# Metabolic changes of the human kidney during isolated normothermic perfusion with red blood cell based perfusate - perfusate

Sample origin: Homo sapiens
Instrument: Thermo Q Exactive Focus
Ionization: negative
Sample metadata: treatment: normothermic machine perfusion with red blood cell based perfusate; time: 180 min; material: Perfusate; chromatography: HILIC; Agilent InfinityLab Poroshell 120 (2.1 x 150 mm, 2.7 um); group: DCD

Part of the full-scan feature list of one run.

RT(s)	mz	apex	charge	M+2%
847	76.979	3.0e4	-	-
847	118.999	4.5e4	-	-
848	76.970	4.2e4	-	-
848	90.028	4.1e4	-	-
848	78.958	2.4e5	-	-
848	125.900	5.3e4	-	-
848	101.061	5.3e4	-	-
849	115.007	2.2e5	-	-
849	119.001	4.7e4	-	-
849	191.055	3.0e4	-	-
849	125.900	3.9e4	-	-
851	174.893	2.0e5	-	-
851	125.900	3.9e4	-	-
851	201.412	3.0e4	-	-
852	145.098	1.5e5	-	-
852	96.977	6.7e4	-	-
853	175.020	1.8e5	-	-
853	78.959	1.5e5	-	-
854	175.017	2.3e5	-	-
854	78.958	2.5e5	-	-
854	76.970	6.2e4	-	-
854	119.069	5.1e4	-	-
854	125.900	4.4e4	-	-
854	96.977	7.4e4	-	-
855	174.907	4.6e4	-	-
855	174.893	2.2e5	-	-
855	119.001	4.6e4	-	-
855	175.004	4.3e4	-	-
855	175.012	3.9e4	-	-
856	115.007	2.3e5	-	-
858	115.007	2.4e5	-	-
858	175.019	2.1e5	-	-
858	119.070	5.2e4	-	-
858	141.062	3.0e4	-	-
858	125.900	4.4e4	-	-
859	174.893	1.9e5	-	-
859	174.895	2.2e5	-	-
859	76.979	2.9e4	-	-
859	140.973	2.8e4	-	-
860	175.020	1.8e5	-	-
860	156.893	3.0e4	-	-
860	201.412	3.3e4	-	-
860	78.958	2.3e5	-	-
860	175.006	3.6e4	-	-
860	141.061	2.9e4	-	-
861	175.017	2.2e5	-	-
861	78.959	1.6e5	-	-
862	96.977	7.0e4	-	-
862	174.893	2.1e5	-	-
862	118.999	4.9e4	-	-
863	174.895	2.1e5	-	-
863	272.887	1.4e5	-	-
863	119.070	4.9e4	-	-
863	76.970	5.5e4	-	-
863	174.907	4.3e4	-	-
865	100.985	2.2e5	-	-
865	76.970	5.5e4	-	-
866	78.958	2.2e5	-	-
866	125.900	4.7e4	-	-
867	174.894	2.1e5	-	-
867	84.009	5.1e4	-	-
867	78.958	2.2e5	-	-
867	125.900	3.4e4	-	-
868	96.977	7.3e4	-	-
868	174.907	3.5e4	-	-
869	78.959	1.5e5	-	-
870	175.020	1.7e5	-	-
871	125.900	3.8e4	-	-
872	185.118	3.1e4	-	-
873	156.894	3.1e4	-	-
873	174.906	3.1e4	-	-
874	76.970	6.4e4	-	-
874	125.900	4.3e4	-	-
874	174.895	2.0e5	-	-
877	174.896	1.9e5	-	-
877	175.020	1.7e5	-	-
878	78.958	2.0e5	-	-
878	174.893	1.8e5	-	-
878	76.970	5.5e4	-	-
878	118.999	4.3e4	-	-
879	119.069	4.9e4	-	-
879	76.979	2.9e4	-	-
879	119.001	3.6e4	-	-
879	156.894	3.1e4	-	-
882	174.894	2.1e5	-	-
882	96.977	8.1e4	-	-
882	119.000	4.9e4	-	-
882	174.907	4.4e4	-	-
883	78.958	1.9e5	-	-
883	111.009	6.1e4	-	-
883	175.020	1.8e5	-	-
883	119.070	4.9e4	-	-
883	125.900	4.5e4	-	-
883	156.893	3.2e4	-	-
884	115.007	2.5e5	-	-
884	119.000	5.1e4	-	-
885	78.958	2.4e5	-	-
885	174.898	9.8e4	-	-
886	115.007	2.2e5	-	-
887	118.999	4.4e4	-	-
887	136.991	6.1e4	-	-
887	175.017	2.0e5	-	-
887	119.069	5.2e4	-	-
888	78.958	2.1e5	-	-
889	76.970	5.4e4	-	-
889	130.060	2.9e4	-	-
890	156.893	3.0e4	-	-
890	113.024	3.1e4	-	-
890	125.900	4.4e4	-	-
891	78.958	1.9e5	-	-
892	76.970	5.7e4	-	-
892	175.019	1.9e5	-	-
893	78.958	2.1e5	-	-
893	125.900	4.2e4	-	-
893	156.895	2.8e4	-	-
894	140.986	7.2e4	-	-
894	78.958	2.0e5	-	-
896	174.899	5.6e4	-	-
896	174.909	3.2e4	-	-
897	174.895	2.1e5	-	-
897	90.027	4.2e4	-	-
897	175.017	2.0e5	-	-
897	119.069	5.2e4	-	-
897	150.002	2.9e4	-	-
898	174.897	8.6e4	-	-
899	78.958	2.0e5	-	-
899	175.005	4.3e4	-	-
901	119.000	5.3e4	-	-
901	196.903	3.0e4	-	-
903	136.991	5.3e4	-	-
903	196.903	3.0e4	-	-
905	175.020	1.8e5	-	-
905	136.991	4.9e4	-	-
906	76.970	6.6e4	-	-
908	156.895	3.7e4	-	-
908	125.900	4.0e4	-	-
909	174.908	3.9e4	-	-
909	174.899	5.7e4	-	-
911	136.991	5.8e4	-	-
911	583.974	5.1e4	-	-
912	122.033	3.5e4	-	-
912	78.958	2.0e5	-	-
913	197.942	3.1e4	-	-
916	174.893	1.7e5	-	-
916	174.899	4.9e4	-	-
917	76.970	6.1e4	-	-
917	76.979	2.8e4	-	-
918	175.020	1.6e5	-	-
919	85.029	5.2e4	-	-
919	78.958	1.9e5	-	-
920	174.907	4.9e4	-	-
920	175.005	4.6e4	-	-
920	196.903	2.8e4	-	-
921	118.999	4.7e4	-	-
921	90.027	4.5e4	-	-
921	179.056	3.3e4	-	-
922	175.019	1.8e5	-	-
923	125.900	4.0e4	-	-
923	78.958	1.9e5	-	-
923	185.118	2.9e4	-	-
924	74.033	4.0e4	-	-
925	130.060	3.2e4	-	-
927	175.016	1.3e5	-	-
929	196.903	2.9e4	-	-
929	174.899	4.5e4	-	-
930	196.903	3.8e4	-	-
930	174.907	3.5e4	-	-
930	78.958	1.9e5	-	-
931	174.893	1.5e5	-	-
931	78.958	8.5e4	-	-
933	78.958	1.6e5	-	-
934	119.069	5.2e4	-	-
934	175.016	1.6e5	-	-
935	358.906	4.6e4	-	-
935	78.958	2.0e5	-	-
935	196.903	3.3e4	-	-
936	174.893	1.4e5	-	-
936	115.007	2.0e5	-	-
936	125.900	3.3e4	-	-
937	76.970	6.9e4	-	-
938	103.003	5.4e4	-	-
938	78.958	1.5e5	-	-
939	119.000	5.5e4	-	-
939	130.060	3.1e4	-	-
940	175.005	3.5e4	-	-
940	113.024	2.9e4	-	-
940	88.040	6.5e4	-	-
941	115.007	2.1e5	-	-
941	125.900	3.9e4	-	-
942	78.958	1.8e5	-	-
942	145.050	3.9e4	-	-
942	174.895	1.8e5	-	-
943	196.903	3.5e4	-	-
944	156.894	3.0e4	-	-
945	78.958	1.6e5	-	-
945	125.900	3.5e4	-	-
945	174.907	3.4e4	-	-
946	92.034	2.4e5	-	-
946	76.970	6.2e4	-	-
947	118.999	4.7e4	-	-
